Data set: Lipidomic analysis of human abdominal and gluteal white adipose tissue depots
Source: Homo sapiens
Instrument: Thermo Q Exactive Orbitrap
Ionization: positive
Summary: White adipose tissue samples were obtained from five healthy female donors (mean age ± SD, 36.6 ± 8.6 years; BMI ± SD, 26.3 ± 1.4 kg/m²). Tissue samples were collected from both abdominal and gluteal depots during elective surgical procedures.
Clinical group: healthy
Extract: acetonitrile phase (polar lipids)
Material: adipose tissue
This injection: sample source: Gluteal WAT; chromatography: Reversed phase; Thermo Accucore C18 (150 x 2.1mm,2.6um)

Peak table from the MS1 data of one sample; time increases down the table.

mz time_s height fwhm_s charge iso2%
686.767 1983 2.5e4 14 - -
770.485 1983 2.4e4 30 - -
322.934 1983 2.4e4 25 - -
313.164 1983 2.0e4 16 - -
482.805 1986 5.2e4 27 - -
637.572 1986 5.0e4 66 3 -
744.069 1986 2.7e4 30 - -
488.773 1986 2.7e4 19 - -
696.789 1986 2.6e4 22 - -
622.730 1986 2.4e4 44 - -
680.749 1986 2.2e4 27 - -
442.766 1986 2.1e4 16 - -
402.904 1988 1.1e5 68 - -
408.861 1988 7.7e4 38 - -
634.758 1988 3.6e4 33 - -
384.797 1988 3.1e4 52 - -
601.218 1988 3.0e4 52 - -
303.903 1988 2.2e4 25 - -
420.785 1991 6.8e4 47 - -
398.803 1991 5.5e4 60 - -
414.818 1991 4.0e4 33 - -
645.077 1991 3.5e4 77 - -
358.883 1991 3.5e4 57 - -
540.735 1991 3.1e4 27 - -
615.392 1991 2.6e4 30 - -
496.771 1991 2.3e4 22 - -
340.873 1991 2.2e4 27 - -
590.827 1991 2.0e4 27 - -
360.239 1991 1.8e4 36 - -
346.841 1994 8.8e4 66 - -
566.770 1994 4.5e4 57 - -
612.761 1994 3.1e4 60 - -
708.848 1994 3.0e4 44 - -
600.850 1994 2.9e4 79 - -
341.862 1994 2.8e4 66 - -
674.791 1994 2.7e4 79 - -
522.840 1994 2.5e4 57 - -
572.726 1994 2.2e4 19 - -
394.974 1994 2.1e4 30 - -
516.884 1994 2.0e4 19 - -
334.916 1997 1.2e5 82 1 -
430.794 1997 9.9e4 82 - -
326.986 1997 5.8e4 63 - -
300.025 1997 5.1e4 60 - -
538.818 1997 4.8e4 66 - -
307.955 1997 4.5e4 68 - -
381.899 1997 4.2e4 44 - -
400.930 1997 3.4e4 47 - -
420.901 1997 2.9e4 33 - -
360.893 1997 2.7e4 30 - -
332.941 1997 2.2e4 16 - -
379.938 1997 2.1e4 33 - -
264.967 1997 2.1e4 79 - -
696.728 1997 2.1e4 36 - -
464.875 1999 7.2e4 66 - -
357.956 1999 3.3e4 57 - -
315.909 1999 3.0e4 63 - -
436.880 1999 3.0e4 27 - -
417.848 1999 2.9e4 57 - -
376.821 1999 2.8e4 57 - -
458.861 1999 2.2e4 47 - -
351.987 1999 2.1e4 30 - -
338.925 1999 2.0e4 33 - -
313.911 2002 4.9e4 49 - -
546.866 2002 3.1e4 79 - -
628.740 2002 3.0e4 77 - -
261.222 2002 1.7e4 30 - -
683.604 2002 1.7e4 25 - -
284.939 2005 3.8e4 68 - -
279.033 2005 2.8e4 55 - -
373.969 2005 2.6e4 41 - -
484.896 2005 2.3e4 55 - -
296.865 2005 2.1e4 98 - -
371.866 2005 2.0e4 33 - -
314.197 2005 2.0e4 16 - -
354.938 2005 2.0e4 38 - -
554.796 2008 5.2e4 95 - -
367.965 2008 4.2e4 68 - -
292.943 2008 3.9e4 71 - -
266.928 2008 3.2e4 74 - -
376.872 2008 3.0e4 60 - -
280.994 2008 2.5e4 52 - -
668.776 2008 2.3e4 52 - -
443.871 2008 1.8e4 27 - -
666.923 2008 1.8e4 25 - -
403.833 2010 5.0e4 66 - -
456.944 2010 3.8e4 47 - -
414.897 2010 2.4e4 33 - -
527.835 2010 2.4e4 66 - -
318.192 2010 2.0e4 47 - -
257.978 2010 1.9e4 25 - -
526.847 2010 1.8e4 22 - -
662.821 2010 1.8e4 19 - -
270.244 2010 1.8e4 25 - -
437.914 2013 2.2e4 44 - -
325.918 2013 2.0e4 66 - -
290.270 2013 1.9e4 28 - -
300.262 2013 1.8e4 27 - -
331.210 2013 1.8e4 33 - -
459.848 2016 2.3e4 44 - -
